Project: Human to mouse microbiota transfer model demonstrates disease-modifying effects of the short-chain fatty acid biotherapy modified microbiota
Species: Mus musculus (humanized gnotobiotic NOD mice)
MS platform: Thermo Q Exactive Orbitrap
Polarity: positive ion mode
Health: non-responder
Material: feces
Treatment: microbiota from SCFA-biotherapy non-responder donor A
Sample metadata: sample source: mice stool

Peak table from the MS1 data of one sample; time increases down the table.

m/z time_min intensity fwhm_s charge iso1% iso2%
218.049 10.34 1.5e6 15 - - -
291.120 10.34 1.3e6 19 - - -
93.055 10.34 1.3e6 17 - - -
305.116 10.34 1.2e6 15 - - -
239.114 10.36 4.4e6 21 - - -
309.145 10.36 3.4e6 23 - - -
350.182 10.36 1.4e6 19 - - -
307.165 10.36 1.3e6 55 - - -
383.146 10.36 1.0e6 22 - - -
115.087 10.37 4.2e6 13 - - -
132.066 10.37 1.5e6 28 - - -
209.129 10.37 1.4e6 33 - - -
349.139 10.37 1.2e6 15 - - -
263.064 10.37 1.2e6 18 - - -
169.061 10.37 1.1e6 16 - - -
175.080 10.37 1.1e6 23 - - -
392.181 10.37 1.0e6 13 - - -
314.139 10.37 1.0e6 16 - - -
86.096 10.39 2.5e6 6 - - -
262.099 10.39 1.9e6 35 - - -
264.087 10.39 1.6e6 16 - - -
353.154 10.39 1.0e6 21 - - -
321.106 10.41 3.7e6 18 - - -
447.217 10.41 1.9e6 19 - - -
167.599 10.41 1.4e6 15 - - -
165.076 10.41 1.4e6 16 - - -
229.069 10.41 1.3e6 71 - - -
344.147 10.41 1.3e6 18 - - -
307.090 10.41 1.3e6 18 - - -
382.149 10.41 1.2e6 25 - - -
284.161 10.41 1.2e6 15 - - -
317.135 10.41 1.0e6 35 - - -
289.118 10.41 9.8e5 8 - - -
294.095 10.42 3.3e6 25 - - -
232.082 10.42 1.3e6 57 - - -
138.019 10.42 1.2e6 12 - - -
141.083 10.42 1.2e6 10 - - -
401.167 10.42 1.2e6 29 - - -
266.124 10.42 1.1e6 51 - - -
467.251 10.44 1.2e6 15 - - -
335.145 10.44 1.1e6 15 - - -
420.186 10.44 1.0e6 12 - - -
323.124 10.45 4.1e6 21 - - -
155.045 10.45 1.4e6 15 - - -
349.179 10.45 1.2e6 32 - - -
238.070 10.45 9.8e5 26 - - -
232.130 10.47 2.1e6 27 - - -
180.066 10.47 1.5e6 21 - - -
250.072 10.47 1.2e6 14 - - -
173.093 10.47 1.2e6 19 - - -
375.204 10.47 1.2e6 15 - - -
189.124 10.47 1.1e6 12 - - -
294.182 10.47 1.1e6 22 - - -
179.082 10.47 1.1e6 25 - - -
303.138 10.47 1.1e6 19 - - -
326.183 10.47 1.0e6 12 - - -
293.113 10.48 1.1e6 9 - - -
438.197 10.48 1.1e6 34 - - -
341.169 10.50 3.3e6 15 - - -
329.148 10.50 2.6e6 17 - - -
370.162 10.50 2.3e6 15 - - -
515.331 10.50 1.6e6 17 - - -
424.182 10.50 1.5e6 59 - - -
358.112 10.50 1.4e6 25 - - -
215.092 10.50 1.2e6 42 - - -
215.139 10.50 1.2e6 20 - - -
388.148 10.50 1.1e6 9 - - -
348.129 10.50 1.1e6 49 - - -
166.092 10.50 9.8e5 7 - - -
241.155 10.51 1.2e6 32 - - -
324.129 10.53 3.0e6 48 - - -
258.169 10.53 2.7e6 23 - - -
280.118 10.53 2.6e6 20 - - -
188.103 10.53 2.5e6 28 - - -
205.091 10.53 1.9e6 31 - - -
456.208 10.53 1.6e6 15 - - -
271.141 10.53 1.6e6 19 - - -
407.182 10.53 1.0e6 12 - - -
347.095 10.54 5.1e6 18 - - -
162.113 10.54 3.5e6 25 - - -
410.201 10.54 1.5e6 16 - - -
281.149 10.54 1.2e6 6 - - -
142.087 10.54 1.2e6 19 - - -
391.187 10.54 1.2e6 23 - - -
286.142 10.54 1.0e6 24 - - -
226.069 10.56 3.8e6 32 - - -
367.170 10.56 2.6e6 13 - - -
303.155 10.56 2.2e6 22 - - -
223.108 10.56 2.1e6 27 - - -
197.092 10.56 2.0e6 15 - - -
335.181 10.56 1.4e6 15 - - -
354.208 10.56 1.2e6 24 - - -
138.055 10.56 1.1e6 24 - - -
220.083 10.56 1.0e6 27 - - -
370.207 10.57 1.9e6 18 - - -
217.108 10.57 1.8e6 40 - - -
92.110 10.57 1.6e6 15 - - -
203.056 10.57 1.1e6 14 - - -
369.130 10.57 1.0e6 13 - - -
210.088 10.59 3.9e6 26 - - -
326.145 10.59 2.9e6 20 - - -
141.057 10.59 2.7e6 10 - - -
355.223 10.59 2.2e6 14 - - -
450.235 10.59 1.3e6 14 - - -
165.103 10.59 1.3e6 24 - - -
483.247 10.59 1.1e6 23 - - -
420.162 10.59 1.0e6 18 - - -
236.103 10.60 2.8e6 19 - - -
141.078 10.60 2.6e6 7 - - -
231.098 10.60 1.7e6 16 - - -
302.093 10.60 1.3e6 42 - - -
316.152 10.60 1.1e6 17 - - -
280.093 10.60 1.1e6 14 - - -
418.172 10.60 1.1e6 22 - - -
269.150 10.60 1.0e6 12 - - -
392.156 10.62 3.3e6 41 - - -
310.128 10.62 2.0e6 18 - - -
206.082 10.62 1.6e6 19 - - -
372.075 10.62 1.5e6 13 - - -
95.060 10.62 1.4e6 12 - - -
170.093 10.62 1.1e6 18 - - -
250.032 10.62 1.0e6 9 - - -
340.158 10.62 1.0e6 13 - - -
245.113 10.63 3.8e6 38 - - -
314.160 10.63 3.6e6 70 - - -
142.063 10.63 3.0e6 14 - - -
267.097 10.63 1.7e6 22 - - -
397.162 10.63 1.4e6 40 - - -
304.103 10.63 1.4e6 34 - - -
352.152 10.63 1.1e6 6 - - -
156.077 10.65 3.5e6 14 - - -
169.069 10.65 2.5e6 14 - - -
331.150 10.65 2.2e6 19 - - -
129.055 10.65 2.2e6 21 - - -
233.100 10.65 2.1e6 14 - - -
152.071 10.65 1.4e6 34 - - -
163.048 10.65 1.4e6 5 - - -
250.093 10.65 9.9e5 56 - - -
449.232 10.66 4.7e6 17 - - -
345.250 10.66 2.4e6 21 - - -
206.066 10.66 2.3e6 20 - - -
400.158 10.66 1.4e6 24 - - -
417.202 10.66 1.3e6 47 - - -
353.134 10.66 1.2e6 41 - - -
211.070 10.66 1.2e6 31 - - -
179.107 10.66 1.1e6 33 - - -
432.214 10.66 1.1e6 8 - - -
213.077 10.68 3.9e6 18 - - -
141.055 10.68 2.8e6 14 - - -
146.081 10.68 2.2e6 23 - - -
211.118 10.68 1.8e6 14 - - -
222.113 10.68 1.5e6 27 - - -
175.108 10.68 1.1e6 27 - - -
383.144 10.68 1.1e6 13 - - -
164.092 10.69 4.8e6 18 - - -
308.135 10.69 4.5e6 22 - - -
189.087 10.69 4.3e6 30 - - -
250.129 10.69 4.3e6 40 - - -
320.134 10.69 1.6e6 30 - - -
263.102 10.69 1.2e6 61 - - -
250.143 10.69 1.1e6 16 - - -
202.054 10.69 1.0e6 12 - - -
159.077 10.71 3.1e6 17 - - -
246.145 10.71 2.9e6 16 - - -
371.145 10.71 1.2e6 30 - - -
211.108 10.71 1.0e6 19 - - -
194.103 10.72 2.4e6 17 - - -
376.160 10.72 1.1e6 23 - - -
364.160 10.72 1.0e6 23 - - -
432.150 10.72 9.9e5 50 - - -
227.139 10.74 4.2e6 22 - - -
217.098 10.74 2.1e6 17 - - -
432.246 10.74 1.9e6 15 - - -
341.185 10.74 1.6e6 13 - - -
354.117 10.74 1.4e6 48 - - -
263.133 10.74 1.3e6 38 - - -
341.134 10.74 1.2e6 10 - - -
404.155 10.74 1.2e6 76 - - -
389.240 10.74 1.0e6 14 - - -
300.120 10.75 2.4e6 24 - - -
379.180 10.75 1.5e6 24 - - -
219.106 10.75 1.4e6 30 - - -
199.108 10.75 1.1e6 12 - - -
382.197 10.75 1.0e6 15 - - -
167.082 10.77 4.7e6 14 - - -
208.023 10.77 3.3e6 8 - - -
373.161 10.77 2.3e6 40 - - -
333.133 10.77 2.1e6 18 - - -
134.060 10.77 1.8e6 13 - - -
144.045 10.77 1.8e6 10 - - -
208.141 10.77 1.2e6 10 - - -
350.182 10.77 1.1e6 16 - - -
232.048 10.77 1.1e6 11 - - -
208.040 10.78 4.4e6 14 - - -
208.045 10.78 3.3e6 12 - - -
214.071 10.78 2.6e6 29 - - -
221.093 10.78 2.5e6 36 - - -
303.106 10.78 9.7e5 18 - - -
146.072 10.80 2.4e6 26 - - -
309.108 10.80 2.1e6 24 - - -
